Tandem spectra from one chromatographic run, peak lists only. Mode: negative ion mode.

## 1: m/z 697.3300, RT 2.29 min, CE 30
142.9726	8
202.0788	100
203.0860	48
253.2168	15
255.2331	5
356.9820	5
357.9812	5
358.9804	6

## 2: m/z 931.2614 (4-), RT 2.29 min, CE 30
202.0788	100
203.0863	85
587.9929	11
606.3369	13
623.3389	11
623.9926	11
640.3367	13
641.6601	13
642.9998	11
660.0024	12

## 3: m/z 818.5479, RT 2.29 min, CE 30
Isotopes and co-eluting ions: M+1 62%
202.0788	12
203.0862	6
255.2331	12
277.2175	17
279.2332	100
280.2364	11
281.2488	57
282.2520	7
303.2330	9
305.2489	19

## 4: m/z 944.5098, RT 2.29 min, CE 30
202.0788	100
203.0861	49
515.9931	16
516.6572	19
517.3245	17
551.3290	18
551.9933	22
552.6613	21
553.3215	13
553.9911	14

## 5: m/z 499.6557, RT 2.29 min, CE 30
140.9763	5
142.9733	5
195.9769	5
202.0788	100
203.0865	51

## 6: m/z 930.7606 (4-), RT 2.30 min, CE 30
202.0788	100
203.0864	82
604.9969	10
605.6668	12
606.3350	14
606.9989	11
622.6697	12
623.3384	12
642.3298	9
642.6572	9

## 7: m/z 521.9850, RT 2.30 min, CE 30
163.1128	35
202.0788	100
203.0863	58
281.2495	5
477.3952	7

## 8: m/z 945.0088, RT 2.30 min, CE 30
202.0788	100
203.0858	49
515.9932	14
517.3228	17
517.9839	12
551.9944	21
552.6592	22
553.3241	19
587.3301	12
588.6594	13

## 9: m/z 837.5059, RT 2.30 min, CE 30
92.9279	12
108.9020	13
140.9757	16
142.9728	15
202.0788	100
203.0861	46
462.9889	21
463.9861	15
488.4866	12
490.4886	15

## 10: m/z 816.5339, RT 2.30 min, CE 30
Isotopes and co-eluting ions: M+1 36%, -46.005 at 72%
202.0788	100
203.0861	52
253.2178	10
255.2330	18
277.2173	37
279.2331	6
281.2485	19
301.2196	10
303.2325	24
305.2481	9

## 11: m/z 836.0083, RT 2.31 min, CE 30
92.9280	40
140.9758	57
142.9729	43
202.0788	100
203.0859	51
460.9914	40
461.9897	49
462.9880	63
488.4909	47
489.4911	46

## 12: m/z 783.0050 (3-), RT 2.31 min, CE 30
202.0788	100
203.0861	55
241.2185	8
253.2175	11
255.2322	15
267.2325	18
269.2491	8
281.2484	22
282.2535	8
730.5557	23

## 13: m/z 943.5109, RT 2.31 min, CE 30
202.0788	100
203.0862	47
498.9913	14
515.3286	12
515.9896	14
516.6586	12
550.6614	15
551.3266	16
551.9937	19
552.6576	19

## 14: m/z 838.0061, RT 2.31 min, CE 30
92.9279	32
108.9019	45
140.9759	35
142.9728	34
202.0788	100
203.0864	55
462.9883	32
463.9868	34
489.4897	30
490.4886	35

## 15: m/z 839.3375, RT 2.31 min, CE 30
92.9279	11
108.9020	33
140.9755	10
142.9732	12
202.0788	100
203.0862	52
253.2176	15
463.9885	12
464.9855	9
499.6554	9

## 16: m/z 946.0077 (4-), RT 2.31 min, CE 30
202.0788	100
203.0864	72
641.6606	24
642.9913	26
659.9967	26
660.6666	25
678.3345	23
678.9959	19
695.3307	27
695.9936	22

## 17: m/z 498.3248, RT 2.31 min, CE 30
140.9763	5
142.9731	5
193.9800	7
195.9760	5
197.9736	4
202.0788	100
203.0864	52

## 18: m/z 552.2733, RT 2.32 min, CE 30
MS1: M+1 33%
78.9590	21
140.0118	80
140.9758	19
195.9761	19
196.0382	38
202.0788	77
203.0862	38
242.0433	39
283.2425	78
327.2330	100

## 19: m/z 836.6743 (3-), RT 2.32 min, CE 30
202.0788	100
203.0863	63
407.9917	18
408.6566	19
409.3198	24
409.9845	27
426.3217	28
426.9887	27
515.9945	25
516.9904	22

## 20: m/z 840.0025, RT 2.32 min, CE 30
94.9252	12
108.9018	60
110.8992	19
140.9757	15
142.9727	12
202.0788	100
203.0855	44
253.2168	25
463.9851	13
464.9861	11

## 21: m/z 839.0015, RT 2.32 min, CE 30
92.9285	16
108.9019	40
140.9756	19
142.9727	21
202.0788	100
203.0859	51
253.2170	17
463.9866	19
490.4902	19
500.3252	15

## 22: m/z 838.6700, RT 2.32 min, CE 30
92.9279	45
108.9019	100
140.9756	49
142.9727	58
202.0788	89
462.9884	52
463.9862	52
464.9858	44
489.4901	44
490.4895	50

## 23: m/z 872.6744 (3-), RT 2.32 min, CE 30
202.0788	100
203.0865	64
409.3216	12
426.3209	11
426.9895	22
427.6544	22
443.9919	13
444.6559	12
445.3210	11
462.9915	11

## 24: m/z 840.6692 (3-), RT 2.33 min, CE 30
202.0788	100
203.0865	61
253.2171	39
255.2336	17
281.2497	17
301.2187	20
327.2333	21
329.2490	14
517.9894	17
790.5458	17

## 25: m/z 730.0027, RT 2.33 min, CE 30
140.9763	9
142.9737	6
202.0553	6
202.0788	100
203.0863	48
253.2179	11
255.2341	6
267.2341	9
281.2490	17
409.9887	7

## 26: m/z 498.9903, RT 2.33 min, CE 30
70.9463	7
72.9432	4
87.9728	6
140.9760	7
142.9730	10
193.9799	6
195.9763	8
197.9737	6
202.0788	100
203.0861	40

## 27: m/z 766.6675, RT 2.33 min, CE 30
202.0788	5
227.2017	9
253.2174	100
254.2209	14
255.2330	36
256.2366	4
281.2487	13

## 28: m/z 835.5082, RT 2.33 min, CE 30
140.9757	18
142.9736	11
202.0788	100
203.0861	47
460.9933	20
461.9885	15
462.9915	11
487.4960	10
488.4976	15
497.6563	14

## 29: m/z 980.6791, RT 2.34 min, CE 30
202.0788	100
203.0864	53
426.9872	50
427.6535	64
428.3192	62
428.9850	37
444.6558	48
445.3215	66
445.9877	56
446.6535	37

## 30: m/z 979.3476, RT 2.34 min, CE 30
202.0788	100
203.0866	49
426.3242	8
426.9857	13
427.6537	12
428.3218	7
444.6574	9
445.3234	7
445.9867	10
480.6580	7

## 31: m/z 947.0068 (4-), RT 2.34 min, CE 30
202.0788	100
203.0865	73
625.9967	29
644.3204	29
659.9944	34
660.6628	29
661.9913	29
696.6577	29
697.3171	33
697.9940	28

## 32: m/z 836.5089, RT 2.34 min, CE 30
92.9281	14
140.9758	19
142.9728	22
202.0788	100
203.0863	49
460.9918	14
462.9872	25
463.9875	16
488.4903	17
489.4931	15

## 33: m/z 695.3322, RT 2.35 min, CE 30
140.9766	12
142.9731	11
202.0788	100
203.0863	51
253.2175	12
354.9867	9
355.9837	17
356.9815	16
357.9814	14
408.9880	10

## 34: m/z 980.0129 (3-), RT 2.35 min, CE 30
202.0788	100
203.0865	73
480.6584	17
481.3240	21
481.9922	18
497.6577	30
498.3209	26
498.9914	31
499.6509	28
500.3230	24

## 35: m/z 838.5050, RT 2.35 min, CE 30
108.9018	25
140.9760	19
142.9731	21
202.0788	100
203.0866	50
462.9911	20
464.9863	17
489.4884	16
490.4874	20
491.4855	18

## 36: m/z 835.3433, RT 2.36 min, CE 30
140.9767	11
142.9739	12
202.0788	100
203.0860	47
460.9958	12
461.9910	17
462.9875	14
488.4932	13
489.4929	11
497.6605	10

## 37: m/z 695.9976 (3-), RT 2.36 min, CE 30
202.0788	74
253.2176	100
356.9825	55
409.9858	56
436.4871	62
437.4850	68
438.4844	60
462.9880	53
463.9880	75
464.9865	54

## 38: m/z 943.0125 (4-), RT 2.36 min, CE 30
202.0788	100
203.0864	85
640.9926	71
657.3331	66
657.9988	69
658.6614	60
676.3311	58
694.0007	86
694.6639	57
695.3300	51

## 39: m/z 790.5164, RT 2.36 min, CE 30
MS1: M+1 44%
202.0788	91
203.0856	48
251.2009	15
253.2173	75
255.2326	23
277.2169	69
278.2215	8
279.2328	100
280.2378	9
281.2489	18

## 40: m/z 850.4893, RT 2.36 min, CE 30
92.9280	100
94.9249	8
202.0788	61
203.0861	28
497.6584	4
498.3266	9
498.9887	9
499.6582	6

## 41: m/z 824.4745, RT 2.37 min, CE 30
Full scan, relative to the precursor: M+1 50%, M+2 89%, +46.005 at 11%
92.9280	100
94.9250	29
202.0788	10
203.0861	5
253.2172	5
281.2485	33
282.2520	23
283.2567	5

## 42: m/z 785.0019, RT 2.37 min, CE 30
94.9254	7
140.9767	7
142.9735	10
202.0788	100
203.0863	60
409.9875	7
436.4864	7
437.4894	9
462.9887	8
490.4876	7

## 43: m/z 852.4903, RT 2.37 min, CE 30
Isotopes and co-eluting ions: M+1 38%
92.9279	91
94.9250	100
108.9024	8
202.0788	91
202.1018	5
203.0859	52
281.2487	6
481.6532	5
499.6576	13
500.3259	10

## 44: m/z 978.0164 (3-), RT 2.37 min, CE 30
202.0788	100
203.0867	77
462.3255	15
479.9956	24
496.9965	14
497.6642	18
498.3229	29
498.9942	13
499.6600	12
515.9912	11

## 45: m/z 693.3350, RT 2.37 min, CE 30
140.9759	73
142.9729	65
202.0788	100
203.0856	48
353.9864	54
354.9852	86
355.9830	84
356.9817	48
407.9890	57
408.9874	55

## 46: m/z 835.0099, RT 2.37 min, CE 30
140.9765	15
142.9735	14
193.9799	10
202.0788	100
203.0863	48
283.2661	12
460.9938	14
462.9926	12
487.4936	12
489.4926	13

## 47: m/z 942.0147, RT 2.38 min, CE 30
184.9385	13
202.0788	100
203.0864	48
498.3291	11
515.9944	16
532.9949	13
549.9992	10
550.6654	15
551.3269	19
551.9907	18

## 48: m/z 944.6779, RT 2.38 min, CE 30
202.0788	100
203.0861	48
499.6552	28
516.6578	31
517.3239	32
551.9920	39
552.6573	45
553.3227	47
553.9907	31
588.6604	28

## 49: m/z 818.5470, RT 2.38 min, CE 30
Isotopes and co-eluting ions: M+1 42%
202.0788	12
253.2176	7
255.2329	12
277.2171	20
279.2329	100
280.2363	11
281.2486	60
282.2521	8
303.2325	10
305.2483	19

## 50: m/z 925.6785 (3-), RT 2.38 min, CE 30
202.0788	100
203.0862	70
443.9958	6
445.9891	7
462.3198	15
462.9908	11
463.6509	6
480.6589	13
481.3207	10
497.6644	9

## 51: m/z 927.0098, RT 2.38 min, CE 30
202.0788	100
202.1019	5
203.0865	51
409.3184	4
426.9863	5
427.6570	4

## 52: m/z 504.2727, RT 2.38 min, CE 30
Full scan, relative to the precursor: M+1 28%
140.0120	5
202.0553	7
202.0788	100
202.1020	6
203.0859	53
241.0460	5
242.0453	4
279.2329	89
280.2369	9
281.2495	10

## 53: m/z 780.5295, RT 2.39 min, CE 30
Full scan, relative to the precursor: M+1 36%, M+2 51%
202.0788	12
241.2174	21
253.2176	100
254.2208	24
255.2331	46
267.2331	83
268.2366	14
269.2483	11
279.2334	11
281.2488	81

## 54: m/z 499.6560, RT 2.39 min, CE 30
70.9463	6
72.9431	5
140.9760	8
142.9730	10
193.9798	9
195.9766	12
197.9735	7
202.0788	100
202.1020	6
203.0863	45

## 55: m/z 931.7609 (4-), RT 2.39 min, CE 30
202.0788	100
203.0865	74
605.6722	17
624.6698	19
641.6672	23
642.3266	31
642.9946	20
658.6715	16
660.6624	17
677.6716	18

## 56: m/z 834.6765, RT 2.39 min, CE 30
140.9767	15
142.9730	8
202.0788	100
203.0864	55
283.2653	9
435.4933	8
461.9936	13
487.4945	11
488.4935	12
498.3258	8

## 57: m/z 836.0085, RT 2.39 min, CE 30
92.9279	44
140.9758	71
142.9729	58
202.0788	100
203.0860	46
461.9897	70
462.9886	71
488.4923	49
489.4913	68
498.3264	43

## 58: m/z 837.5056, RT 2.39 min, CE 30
92.9282	21
140.9760	26
142.9732	22
202.0788	100
203.0862	47
461.9884	17
462.9891	32
463.9897	20
489.4909	35
490.4867	20

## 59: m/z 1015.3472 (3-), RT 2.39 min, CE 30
202.0788	100
203.0864	73
481.3210	13
498.3283	28
498.9960	25
499.3210	14
499.6560	15
515.9907	10
516.6609	15
2426.0085	11

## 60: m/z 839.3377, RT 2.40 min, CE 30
92.9280	43
94.9250	36
108.9019	100
140.9757	39
142.9727	44
202.0788	41
253.2172	40
462.9880	32
463.9876	39
464.9864	47

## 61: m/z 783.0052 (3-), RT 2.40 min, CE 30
202.0788	100
203.0869	71
253.2169	31
255.2334	35
267.2328	59
281.2486	66
489.4930	20
730.5551	47
731.5638	22
732.5620	19

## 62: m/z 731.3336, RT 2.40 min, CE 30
140.9765	13
142.9734	14
195.9768	9
202.0788	100
203.0864	53
253.2182	10
255.2331	9
267.2342	10
281.2493	13
437.4901	9

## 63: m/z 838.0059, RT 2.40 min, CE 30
92.9279	61
108.9019	64
140.9759	80
142.9728	75
202.0788	100
203.0861	64
462.9888	84
463.9885	79
489.4907	63
490.4897	82

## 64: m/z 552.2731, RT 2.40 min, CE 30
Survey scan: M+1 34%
59.0140	9
78.9593	7
140.0116	26
142.9731	7
196.0384	14
202.0788	100
203.0868	49
242.0441	14
283.2427	29
327.2341	35

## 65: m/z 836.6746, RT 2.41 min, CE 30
92.9278	21
140.9762	29
142.9733	20
202.0788	100
203.0865	49
461.9901	24
462.9882	30
489.4897	20
490.4882	20
498.3239	22

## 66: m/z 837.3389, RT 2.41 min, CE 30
92.9279	34
140.9759	25
142.9728	28
202.0788	100
203.0861	48
461.9861	28
462.9882	34
463.9880	26
489.4924	26
490.4902	26

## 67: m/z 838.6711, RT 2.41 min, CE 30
92.9282	25
108.9018	33
140.9756	21
142.9730	32
202.0788	100
203.0864	42
462.9897	32
463.9880	26
464.9844	22
490.4904	26

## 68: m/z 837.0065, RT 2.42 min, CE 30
92.9281	23
140.9754	22
142.9728	26
202.0788	100
203.0856	45
461.9890	22
462.9894	33
463.9854	24
489.4897	28
490.4884	32

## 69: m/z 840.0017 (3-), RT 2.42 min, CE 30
202.0788	100
203.0860	63
253.2184	19
301.2185	16
327.2346	20
410.6525	19
428.3206	20
428.9843	16
429.6517	18
491.4941	15

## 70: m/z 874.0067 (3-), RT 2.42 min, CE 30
202.0788	100
203.0855	60
408.6571	12
426.9889	16
427.6555	26
428.3177	18
428.9854	15
445.3205	14
446.6548	11
447.3183	11

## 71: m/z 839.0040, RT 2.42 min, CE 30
92.9278	46
108.9018	71
140.9756	36
142.9727	45
202.0788	100
203.0865	44
462.9897	38
463.9858	36
464.9848	34
490.4894	34

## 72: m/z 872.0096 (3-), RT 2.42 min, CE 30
202.0788	100
203.0867	52
408.6532	11
426.3219	14
426.9916	17
427.6562	18
428.3181	13
443.9904	15
445.3275	11
569.9968	11

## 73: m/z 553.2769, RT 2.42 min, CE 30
78.9591	9
140.0117	19
196.0382	8
202.0788	100
203.0860	43
242.0440	12
283.2430	14
327.2339	13
328.2369	8
329.2477	36

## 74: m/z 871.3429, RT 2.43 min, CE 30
92.9280	58
94.9250	33
110.8991	100
112.8964	47
140.9761	29
142.9731	23
202.0788	78
203.0865	39
281.2491	33
461.9904	25

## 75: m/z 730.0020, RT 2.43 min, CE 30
140.9769	9
142.9734	10
202.0788	100
203.0858	53
253.2185	13
255.2347	11
267.2328	15
281.2495	12
354.9835	7
356.9830	7

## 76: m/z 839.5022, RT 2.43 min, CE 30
108.9020	45
140.9760	20
142.9727	25
202.0788	100
203.0860	43
253.2169	18
463.9878	25
464.9861	21
490.4865	21
491.4836	24

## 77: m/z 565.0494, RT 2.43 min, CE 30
140.0120	10
152.9962	5
196.0382	5
202.0788	73
203.0854	31
203.1078	5
242.0443	5
279.2310	10
281.2485	100
282.2519	24

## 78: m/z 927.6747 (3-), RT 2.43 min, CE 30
202.0788	100
203.0871	65
445.3278	10
445.9866	12
463.6561	13
481.3247	13
481.9864	9
482.6541	8
498.9946	11
585.9979	13

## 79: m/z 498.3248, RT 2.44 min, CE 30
70.9461	11
140.9762	13
142.9734	8
171.9845	7
195.9767	15
202.0788	100
203.0863	45
246.9835	7
248.9796	8
301.9818	8

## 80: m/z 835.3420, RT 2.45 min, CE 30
140.9758	16
142.9730	15
202.0788	100
203.0865	47
460.9909	15
461.9913	21
462.9861	18
487.4951	11
488.4907	18
489.4922	17

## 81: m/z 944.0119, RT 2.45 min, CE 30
498.3236	68
498.9900	76
515.3262	65
515.9927	97
516.6576	87
517.3241	83
551.3289	72
551.9933	100
552.6588	99
587.3288	66

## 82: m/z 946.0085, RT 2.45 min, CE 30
202.0788	100
203.0863	45
499.6582	19
515.9931	22
517.3244	24
517.9897	27
518.6559	18
552.6614	32
553.3257	32
553.9907	29

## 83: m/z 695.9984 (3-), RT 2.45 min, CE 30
202.0788	100
203.0869	53
253.2174	42
436.4875	24
437.4834	24
438.4865	23
462.9909	19
463.9886	18
464.9885	18
646.4783	24

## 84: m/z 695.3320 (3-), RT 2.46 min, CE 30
202.0788	93
253.2178	94
382.4865	73
408.9868	82
410.9856	81
435.4884	78
436.4872	99
437.4857	100
462.9893	92
463.9884	84

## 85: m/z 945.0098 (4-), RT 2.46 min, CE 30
202.0788	100
203.0864	79
641.6622	70
659.3281	94
659.9953	86
677.6666	67
694.6659	78
695.3328	91
695.9970	91
696.6613	64

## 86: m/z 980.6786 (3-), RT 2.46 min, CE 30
202.0788	100
203.0867	71
480.6595	27
481.3178	42
497.6664	19
498.3278	53
498.9925	42
499.6561	70
499.9819	20
500.3162	30

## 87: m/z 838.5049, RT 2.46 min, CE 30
92.9283	23
108.9019	23
140.9756	22
142.9729	31
202.0788	100
203.0863	56
462.9879	25
463.9867	26
490.4906	24
491.4854	19

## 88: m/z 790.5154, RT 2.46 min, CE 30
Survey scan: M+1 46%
202.0788	18
251.2018	12
253.2174	76
254.2208	10
255.2330	27
277.2175	76
278.2214	10
279.2331	100
280.2362	10
281.2487	16

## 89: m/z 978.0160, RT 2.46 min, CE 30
202.0788	100
203.0864	47
408.6552	7
426.9903	10
427.6548	6
443.9907	8
444.6575	10
445.3247	8
445.9877	6
462.3234	7

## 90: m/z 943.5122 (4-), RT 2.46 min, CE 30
202.0788	100
203.0863	75
640.9975	69
641.6651	69
658.0042	82
658.6631	86
659.3287	76
676.3287	74
694.0005	77
694.6647	84

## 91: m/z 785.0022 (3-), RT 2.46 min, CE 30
202.0788	100
203.0863	56
281.2491	9
462.9908	14
463.9920	9
464.9879	12
489.4918	11
490.4904	10
491.4897	12
500.3251	9

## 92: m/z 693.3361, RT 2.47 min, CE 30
87.9728	10
140.9763	12
142.9731	10
202.0788	100
203.0860	44
354.9868	15
355.9830	13
356.9830	10
408.9878	9
409.9870	7

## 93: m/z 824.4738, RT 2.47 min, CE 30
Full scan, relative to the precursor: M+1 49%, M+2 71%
92.9280	100
94.9249	24
202.0788	57
203.0867	25
281.2491	19
282.2517	15

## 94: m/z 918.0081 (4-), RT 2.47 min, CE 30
202.0788	100
203.0865	65
552.6572	19
588.6605	16
606.3322	23
606.9980	16
623.3372	15
623.9962	14
641.0046	14
642.9966	17

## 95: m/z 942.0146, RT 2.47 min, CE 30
202.0788	100
497.6599	74
498.3251	70
514.6614	65
515.3287	70
515.9928	89
516.6597	69
550.6627	87
551.3283	94
586.6628	64

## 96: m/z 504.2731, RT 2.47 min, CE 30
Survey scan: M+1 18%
140.0121	7
202.0788	82
203.0860	41
279.2330	100
280.2362	14

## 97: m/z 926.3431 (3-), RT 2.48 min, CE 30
202.0788	100
203.0872	73
445.9896	8
462.9963	8
463.6568	11
481.3234	11
481.9894	9
498.3272	10
498.9901	10
500.3309	11

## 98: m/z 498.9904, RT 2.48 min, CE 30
70.9462	7
87.9728	7
140.9759	12
142.9732	12
171.9832	7
193.9798	10
195.9765	11
202.0788	100
203.0861	51
301.9844	7

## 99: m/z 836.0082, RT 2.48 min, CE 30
140.9757	84
142.9729	61
202.0788	100
203.0860	65
461.9894	67
462.9885	91
488.4913	70
489.4906	66
497.6587	56
515.9926	62

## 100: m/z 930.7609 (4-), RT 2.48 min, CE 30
202.0788	100
203.0863	74
604.9993	24
605.6578	33
622.6727	20
623.3350	26
642.3286	26
658.6730	20
659.3408	27
659.9982	20

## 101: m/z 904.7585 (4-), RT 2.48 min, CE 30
200.9123	12
202.0788	100
203.0868	73
588.6614	21
605.6604	12
606.3314	17
606.9966	13
624.6674	13
641.6784	11
642.3365	11

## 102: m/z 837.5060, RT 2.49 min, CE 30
92.9279	16
140.9758	23
142.9731	22
202.0788	100
203.0858	50
462.9897	31
463.9876	21
489.4890	24
490.4888	23
498.9897	17

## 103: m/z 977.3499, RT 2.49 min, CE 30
202.0788	100
203.0865	50
426.3209	6
426.9895	8

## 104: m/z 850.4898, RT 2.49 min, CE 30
92.9280	84
94.9256	7
202.0788	100
203.0864	51
479.9909	7
481.3280	5
498.3288	10
498.9901	13
499.6578	6
515.9975	5

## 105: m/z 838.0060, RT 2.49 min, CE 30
92.9280	45
108.9020	59
140.9758	51
142.9730	56
202.0788	100
203.0866	41
462.9899	59
463.9871	59
489.4900	43
490.4897	45

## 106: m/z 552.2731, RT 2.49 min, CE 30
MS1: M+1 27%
78.9592	8
140.0116	25
142.9735	5
196.0385	10
202.0788	100
203.0866	48
229.1958	6
242.0434	9
283.2418	21
327.2329	25

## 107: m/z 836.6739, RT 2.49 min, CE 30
140.9754	22
142.9727	18
202.0788	100
203.0859	54
461.9892	21
462.9882	26
463.9882	17
488.4890	20
489.4882	23
490.4875	20

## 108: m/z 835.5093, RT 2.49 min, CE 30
140.9760	17
142.9738	9
202.0788	100
203.0861	50
460.9889	14
461.9915	11
462.9901	14
487.4944	10
489.4910	14
498.3254	12

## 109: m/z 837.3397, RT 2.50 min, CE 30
92.9279	45
140.9758	53
142.9728	47
202.0788	100
203.0865	47
461.9901	40
462.9893	57
463.9870	45
489.4908	43
490.4890	53

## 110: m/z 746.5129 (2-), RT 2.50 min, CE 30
202.0788	100
203.0861	56
281.2505	15
283.2429	45
301.2169	49
327.2330	83
328.2373	15
418.2744	12
436.2838	37
462.3019	14

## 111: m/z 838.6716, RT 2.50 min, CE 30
108.9022	26
140.9758	18
142.9730	20
202.0788	100
203.0866	46
462.9900	26
463.9869	19
464.9877	17
490.4911	18
491.4914	17

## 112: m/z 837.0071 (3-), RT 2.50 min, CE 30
202.0788	100
203.0864	52
409.9858	26
426.3229	19
426.9875	26
427.6521	28
428.3184	22
498.9894	18
515.9933	24
516.9954	16

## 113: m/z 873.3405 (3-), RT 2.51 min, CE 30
202.0788	100
203.0866	72
409.9841	44
426.9880	77
427.6535	74
428.3189	64
444.6540	57
445.3204	62
445.9861	74
446.6517	42

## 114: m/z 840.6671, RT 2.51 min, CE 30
94.9255	10
108.9020	50
110.8991	17
140.9765	9
142.9736	9
202.0788	100
203.0863	42
253.2171	14
281.2498	9
464.9881	9

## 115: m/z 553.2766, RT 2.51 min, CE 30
140.0119	15
140.9763	5
196.0384	8
202.0788	100
202.1022	5
203.0865	45
283.2438	8
327.2339	8
328.2368	5
329.2486	23

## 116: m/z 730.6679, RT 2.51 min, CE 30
87.9730	7
140.9770	8
142.9736	8
202.0788	100
203.0861	52
253.2193	7
267.2336	6
281.2496	8
407.9904	7
409.9886	7

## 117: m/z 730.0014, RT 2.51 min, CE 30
140.9758	47
142.9731	41
202.0788	100
203.0863	46
253.2172	52
255.2329	37
267.2321	50
281.2489	59
408.9868	35
409.9850	45

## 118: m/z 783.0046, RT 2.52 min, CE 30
142.9736	7
202.0788	100
203.0862	55
241.2189	8
253.2178	14
255.2335	21
267.2331	23
268.2375	8
281.2489	21
461.9930	7

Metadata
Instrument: Thermo Orbitrap Exploris 120
This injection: run type: pooled QC; chromatography: HILIC; ACQUITY UPLC BEH Amide (150 x 2.1 mm, 1.7 μm); material: Tumor cells
Title: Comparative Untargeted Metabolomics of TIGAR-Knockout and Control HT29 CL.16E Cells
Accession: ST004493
